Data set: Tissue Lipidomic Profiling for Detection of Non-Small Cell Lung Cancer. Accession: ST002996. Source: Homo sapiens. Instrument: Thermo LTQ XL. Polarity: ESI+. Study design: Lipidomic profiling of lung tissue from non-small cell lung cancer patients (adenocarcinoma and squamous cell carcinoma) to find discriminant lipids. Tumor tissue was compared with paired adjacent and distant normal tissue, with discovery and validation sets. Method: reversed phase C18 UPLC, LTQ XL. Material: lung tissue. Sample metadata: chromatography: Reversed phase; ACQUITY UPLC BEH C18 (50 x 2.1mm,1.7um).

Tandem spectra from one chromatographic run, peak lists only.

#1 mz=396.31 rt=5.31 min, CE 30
[60.890 / 268, 62.903 / 297, 63.932 / 314, 68.039 / 313, 73.021 / 297, 87.915 / 341, 92.914 / 292, 95.905 / 278, 95.929 / 307, 107.113 / 313, 116.128 / 342, 148.018 / 323, 178.827 / 305, 235.186 / 291, 266.778 / 315, 278.034 / 304, 283.742 / 999, 303.281 / 308, 357.691 / 321, 365.826 / 368, 375.357 / 354]

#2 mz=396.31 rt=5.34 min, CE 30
[53.961 / 507, 55.947 / 520, 74.875 / 592, 75.961 / 445, 89.027 / 545, 94.985 / 488, 138.826 / 494, 140.993 / 419, 149.977 / 554, 170.012 / 470, 184.979 / 466, 193.121 / 473, 214.019 / 438, 283.741 / 999, 292.170 / 528, 297.852 / 411, 356.772 / 552]

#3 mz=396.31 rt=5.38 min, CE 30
[60.045 / 375, 61.086 / 380, 61.927 / 376, 63.980 / 446, 71.978 / 369, 79.052 / 415, 145.835 / 492, 158.197 / 421, 191.064 / 415, 242.087 / 451, 283.742 / 999, 284.992 / 436, 307.257 / 394, 316.362 / 384, 332.856 / 531, 345.787 / 399, 363.436 / 446, 370.950 / 391, 383.988 / 497]

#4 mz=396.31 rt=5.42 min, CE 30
[51.924 / 251, 59.015 / 286, 60.945 / 313, 69.901 / 276, 70.936 / 450, 79.914 / 328, 80.077 / 336, 83.887 / 344, 84.075 / 337, 91.926 / 274, 97.046 / 395, 107.878 / 305, 121.093 / 273, 125.068 / 275, 126.006 / 328, 136.982 / 305, 161.930 / 286, 216.130 / 301, 221.960 / 280, 222.127 / 262, 228.179 / 300, 244.089 / 323, 283.742 / 999, 308.921 / 337, 310.281 / 372, 314.747 / 307, 315.845 / 373, 317.724 / 282, 341.071 / 365]

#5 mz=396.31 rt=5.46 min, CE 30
[50.930 / 225, 54.965 / 223, 64.986 / 216, 81.027 / 231, 159.894 / 220, 221.085 / 259, 252.881 / 245, 260.327 / 249, 278.080 / 378, 283.742 / 999, 353.948 / 249]

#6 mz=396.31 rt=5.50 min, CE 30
[51.958 / 325, 61.018 / 397, 72.886 / 337, 79.994 / 382, 105.941 / 344, 114.853 / 359, 124.040 / 362, 129.016 / 330, 251.139 / 395, 283.741 / 999, 344.751 / 370, 361.942 / 374]

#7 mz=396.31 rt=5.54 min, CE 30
[98.047 / 255, 122.968 / 302, 127.863 / 258, 162.970 / 291, 166.037 / 285, 185.011 / 322, 202.187 / 240, 222.214 / 266, 242.273 / 285, 274.869 / 356, 283.741 / 999, 295.745 / 250, 315.848 / 262, 372.049 / 281]

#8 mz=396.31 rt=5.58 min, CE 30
[75.019 / 560, 87.012 / 508, 88.969 / 527, 94.979 / 580, 100.984 / 501, 124.004 / 603, 155.200 / 572, 160.141 / 592, 165.029 / 493, 182.901 / 573, 189.821 / 473, 191.935 / 515, 202.120 / 621, 228.794 / 506, 228.812 / 511, 270.252 / 572, 281.328 / 555, 283.742 / 999, 317.961 / 566, 321.228 / 622, 327.711 / 498, 328.954 / 653, 352.690 / 559]

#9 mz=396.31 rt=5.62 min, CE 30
[57.081 / 261, 63.984 / 232, 64.073 / 263, 68.964 / 294, 106.134 / 236, 112.120 / 296, 154.045 / 273, 170.065 / 264, 177.861 / 261, 180.994 / 232, 275.970 / 327, 283.742 / 999, 283.868 / 276, 307.722 / 225, 320.398 / 277]

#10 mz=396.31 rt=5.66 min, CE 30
[52.959 / 439, 54.082 / 289, 58.988 / 296, 66.895 / 313, 102.965 / 320, 103.941 / 325, 119.945 / 338, 123.972 / 360, 144.922 / 379, 154.070 / 334, 161.036 / 341, 175.204 / 300, 175.206 / 299, 199.158 / 456, 207.122 / 322, 241.822 / 450, 283.741 / 999, 285.319 / 383, 308.841 / 364, 334.936 / 337]

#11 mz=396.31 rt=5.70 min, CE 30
[73.068 / 437, 76.986 / 382, 87.060 / 383, 128.942 / 468, 135.837 / 389, 149.026 / 448, 150.113 / 414, 177.997 / 442, 194.787 / 396, 203.812 / 396, 209.248 / 410, 210.843 / 390, 211.851 / 414, 235.813 / 446, 239.887 / 441, 244.914 / 441, 256.178 / 529, 275.255 / 449, 283.742 / 999, 289.160 / 358, 335.095 / 390, 350.074 / 486]

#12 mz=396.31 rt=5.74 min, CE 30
[56.035 / 344, 63.909 / 267, 73.920 / 284, 77.000 / 278, 79.024 / 312, 79.999 / 276, 82.947 / 247, 92.092 / 254, 127.116 / 318, 179.929 / 250, 218.748 / 302, 262.203 / 309, 283.742 / 999, 294.751 / 297]

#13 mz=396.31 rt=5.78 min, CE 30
[61.066 / 244, 68.967 / 267, 70.936 / 331, 72.965 / 315, 95.133 / 277, 95.883 / 261, 96.057 / 280, 117.098 / 222, 145.872 / 228, 214.854 / 223, 217.816 / 250, 259.097 / 256, 283.742 / 999, 313.686 / 284, 330.280 / 252]

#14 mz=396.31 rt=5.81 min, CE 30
[54.070 / 561, 64.993 / 558, 91.917 / 611, 100.982 / 583, 137.061 / 515, 147.135 / 619, 179.170 / 601, 221.270 / 627, 279.983 / 626, 283.741 / 999, 315.851 / 783, 325.041 / 557, 385.261 / 585]

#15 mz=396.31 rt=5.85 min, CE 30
[56.923 / 402, 65.034 / 388, 65.941 / 413, 70.961 / 430, 72.875 / 421, 76.065 / 380, 88.017 / 390, 111.051 / 398, 141.830 / 431, 188.218 / 391, 198.017 / 381, 251.871 / 400, 282.719 / 452, 283.741 / 999, 297.796 / 393, 327.659 / 362, 349.169 / 479, 357.880 / 395, 362.918 / 360, 369.903 / 396, 370.701 / 383]

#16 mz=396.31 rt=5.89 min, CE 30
[54.984 / 309, 55.987 / 301, 60.065 / 400, 77.880 / 340, 90.877 / 337, 114.068 / 390, 115.842 / 381, 125.148 / 341, 142.008 / 329, 172.182 / 363, 235.820 / 382, 263.186 / 413, 264.856 / 401, 283.742 / 999, 334.340 / 362, 352.663 / 352, 377.399 / 330]

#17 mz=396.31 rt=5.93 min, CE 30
[51.949 / 249, 67.038 / 247, 68.895 / 248, 70.936 / 333, 77.059 / 247, 79.905 / 240, 96.985 / 273, 108.966 / 249, 123.889 / 269, 128.968 / 269, 132.881 / 313, 136.060 / 236, 137.160 / 277, 207.938 / 259, 210.105 / 245, 233.765 / 231, 281.290 / 289, 283.741 / 999, 305.777 / 264, 315.687 / 235, 360.975 / 240, 362.889 / 283]

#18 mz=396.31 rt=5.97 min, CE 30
[51.912 / 291, 64.039 / 271, 64.979 / 254, 70.936 / 257, 88.940 / 248, 105.897 / 258, 115.053 / 266, 122.058 / 241, 127.892 / 298, 142.068 / 277, 143.951 / 253, 152.029 / 300, 176.978 / 312, 256.019 / 252, 283.742 / 999, 329.995 / 275, 338.233 / 247, 345.989 / 284, 356.867 / 263, 383.654 / 260]

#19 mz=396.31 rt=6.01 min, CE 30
[51.973 / 441, 53.944 / 405, 60.025 / 413, 62.015 / 486, 69.999 / 439, 70.092 / 514, 83.985 / 398, 125.098 / 464, 132.988 / 504, 151.851 / 479, 193.213 / 510, 217.905 / 459, 234.873 / 430, 278.031 / 588, 283.742 / 999, 365.149 / 526]

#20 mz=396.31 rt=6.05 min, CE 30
[55.916 / 448, 64.907 / 395, 72.050 / 389, 76.921 / 393, 99.134 / 420, 99.978 / 403, 102.928 / 384, 119.153 / 408, 126.999 / 384, 171.856 / 485, 177.784 / 441, 178.006 / 378, 258.971 / 414, 263.302 / 391, 277.107 / 531, 283.742 / 999]

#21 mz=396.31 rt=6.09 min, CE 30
[65.974 / 609, 67.903 / 599, 72.009 / 634, 94.999 / 595, 99.988 / 634, 143.958 / 827, 173.804 / 636, 179.841 / 725, 200.029 / 645, 239.018 / 669, 265.013 / 641, 283.742 / 999, 320.974 / 749, 351.124 / 618, 357.256 / 682, 383.244 / 733]

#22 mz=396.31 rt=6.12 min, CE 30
[63.030 / 301, 70.889 / 315, 73.096 / 305, 77.942 / 308, 85.011 / 339, 91.893 / 271, 94.876 / 350, 103.959 / 330, 109.041 / 277, 119.924 / 297, 127.925 / 298, 135.820 / 330, 176.959 / 380, 239.747 / 357, 266.898 / 404, 283.742 / 999, 320.957 / 279, 333.875 / 277, 334.983 / 303, 374.188 / 316]

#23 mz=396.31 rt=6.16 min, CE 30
[50.950 / 244, 53.896 / 253, 53.927 / 249, 56.950 / 253, 86.935 / 291, 97.064 / 288, 103.939 / 267, 133.824 / 253, 144.171 / 262, 179.917 / 246, 183.897 / 380, 210.197 / 286, 283.742 / 999, 315.166 / 299, 328.394 / 312, 334.305 / 281]

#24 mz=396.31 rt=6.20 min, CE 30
[55.006 / 266, 82.953 / 408, 89.025 / 297, 110.118 / 328, 113.122 / 357, 128.047 / 302, 133.970 / 303, 143.189 / 299, 152.936 / 383, 198.892 / 329, 233.749 / 322, 249.182 / 338, 283.742 / 999, 290.186 / 310, 305.236 / 375, 318.139 / 324, 335.169 / 322, 349.950 / 346, 352.666 / 330]

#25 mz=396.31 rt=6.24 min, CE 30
[79.890 / 423, 85.995 / 440, 113.954 / 443, 115.857 / 443, 128.140 / 457, 138.039 / 494, 168.844 / 488, 215.918 / 487, 241.822 / 441, 249.044 / 445, 257.961 / 449, 283.741 / 999, 283.932 / 434, 343.740 / 407]

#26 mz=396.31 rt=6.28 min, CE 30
[51.066 / 550, 74.094 / 584, 97.984 / 639, 109.137 / 602, 111.080 / 561, 134.884 / 605, 135.070 / 518, 140.032 / 529, 176.882 / 552, 185.805 / 537, 205.943 / 579, 206.984 / 590, 254.280 / 694, 278.247 / 602, 283.742 / 999, 331.083 / 528]

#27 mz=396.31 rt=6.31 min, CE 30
[54.985 / 482, 63.056 / 415, 67.895 / 474, 68.083 / 428, 77.052 / 480, 83.889 / 441, 131.023 / 470, 188.091 / 505, 221.275 / 472, 232.928 / 482, 249.201 / 455, 283.742 / 999, 291.159 / 426, 299.350 / 492, 322.854 / 521, 327.844 / 445, 347.297 / 458, 385.452 / 480, 393.402 / 448]

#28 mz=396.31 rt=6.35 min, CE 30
[56.064 / 307, 65.015 / 307, 71.904 / 299, 73.914 / 331, 85.049 / 286, 114.041 / 303, 126.885 / 412, 141.136 / 353, 167.960 / 359, 204.221 / 355, 217.131 / 352, 230.842 / 328, 238.220 / 354, 283.742 / 999, 312.762 / 323, 348.987 / 344, 371.359 / 307]

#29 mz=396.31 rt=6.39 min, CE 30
[59.947 / 320, 105.921 / 327, 114.902 / 330, 136.139 / 322, 157.902 / 371, 179.157 / 305, 183.196 / 272, 188.844 / 315, 203.883 / 297, 220.803 / 358, 247.018 / 349, 283.742 / 999, 299.181 / 371, 312.834 / 378, 373.807 / 305]

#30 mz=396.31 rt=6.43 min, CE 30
[61.009 / 238, 63.048 / 276, 69.061 / 289, 70.936 / 422, 99.084 / 246, 104.131 / 276, 108.932 / 296, 116.873 / 249, 129.881 / 332, 147.079 / 284, 161.113 / 308, 221.068 / 268, 238.909 / 270, 247.209 / 262, 283.743 / 999, 292.978 / 267, 293.810 / 284, 295.840 / 295, 316.022 / 288, 346.744 / 292, 373.025 / 321]

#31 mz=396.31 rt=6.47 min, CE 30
[65.940 / 667, 65.982 / 694, 92.124 / 622, 99.019 / 577, 132.138 / 706, 162.992 / 638, 175.803 / 651, 223.975 / 692, 233.745 / 680, 252.728 / 673, 275.003 / 631, 282.010 / 764, 283.743 / 999, 313.075 / 652, 315.275 / 693, 327.708 / 665, 336.257 / 664, 348.881 / 729, 385.679 / 685, 392.419 / 688]

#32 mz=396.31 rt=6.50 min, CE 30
[56.048 / 449, 68.901 / 437, 74.936 / 357, 79.004 / 428, 107.855 / 437, 117.983 / 402, 120.864 / 414, 131.041 / 409, 219.070 / 377, 262.022 / 412, 283.742 / 999, 293.254 / 459, 345.669 / 376, 353.900 / 395, 373.181 / 450, 376.800 / 408]

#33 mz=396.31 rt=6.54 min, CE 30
[75.956 / 394, 84.044 / 382, 116.045 / 425, 127.014 / 426, 131.176 / 341, 139.828 / 363, 141.166 / 427, 152.084 / 341, 190.872 / 347, 191.100 / 406, 260.070 / 359, 273.773 / 393, 282.305 / 467, 283.742 / 999, 300.692 / 407, 302.195 / 432, 315.742 / 365, 384.911 / 439]

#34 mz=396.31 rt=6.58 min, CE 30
[57.962 / 498, 58.014 / 385, 63.076 / 406, 78.960 / 457, 84.117 / 460, 91.867 / 410, 118.992 / 473, 126.938 / 436, 139.901 / 507, 146.063 / 505, 155.134 / 403, 197.975 / 505, 225.934 / 496, 226.830 / 486, 258.823 / 429, 264.956 / 452, 271.697 / 489, 283.741 / 999, 337.196 / 416]

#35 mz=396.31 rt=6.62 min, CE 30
[75.073 / 329, 89.065 / 322, 89.872 / 359, 107.141 / 343, 176.792 / 328, 202.029 / 300, 212.071 / 334, 255.950 / 319, 275.961 / 396, 277.842 / 355, 283.742 / 999, 306.838 / 356, 339.069 / 388, 353.689 / 354, 393.963 / 377]

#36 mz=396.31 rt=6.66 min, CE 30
[50.916 / 421, 70.010 / 390, 102.133 / 455, 116.908 / 421, 127.870 / 483, 131.969 / 427, 153.059 / 421, 220.215 / 430, 252.828 / 462, 283.743 / 999, 299.836 / 452, 334.896 / 397, 364.745 / 515]

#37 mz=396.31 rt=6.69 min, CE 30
[59.971 / 406, 79.915 / 385, 81.949 / 451, 102.869 / 423, 119.040 / 453, 130.102 / 371, 152.806 / 454, 172.061 / 521, 181.810 / 488, 188.229 / 456, 201.803 / 468, 208.865 / 379, 217.762 / 422, 229.916 / 486, 248.265 / 385, 283.741 / 999, 312.330 / 416, 321.839 / 492, 380.403 / 422]

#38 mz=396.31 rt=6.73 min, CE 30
[77.912 / 313, 94.881 / 366, 96.900 / 338, 105.897 / 339, 129.897 / 303, 131.037 / 314, 154.167 / 348, 169.903 / 325, 173.936 / 341, 187.923 / 341, 196.056 / 299, 215.810 / 333, 217.108 / 322, 242.820 / 325, 277.806 / 315, 283.742 / 999, 315.841 / 498, 378.993 / 332]

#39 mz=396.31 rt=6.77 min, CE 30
[76.915 / 360, 76.917 / 384, 77.109 / 496, 82.962 / 439, 95.098 / 423, 135.023 / 412, 135.906 / 386, 152.852 / 409, 161.072 / 433, 177.142 / 460, 186.001 / 377, 218.788 / 454, 244.725 / 483, 283.741 / 999, 295.174 / 432, 324.731 / 598]

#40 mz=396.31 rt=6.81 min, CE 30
[52.967 / 268, 61.048 / 260, 63.018 / 261, 63.945 / 280, 64.991 / 262, 66.903 / 222, 69.057 / 273, 96.964 / 313, 96.999 / 262, 111.904 / 253, 161.986 / 266, 170.218 / 381, 174.087 / 244, 193.767 / 275, 256.907 / 303, 269.966 / 310, 283.741 / 999, 293.239 / 258, 313.079 / 252, 325.758 / 236]
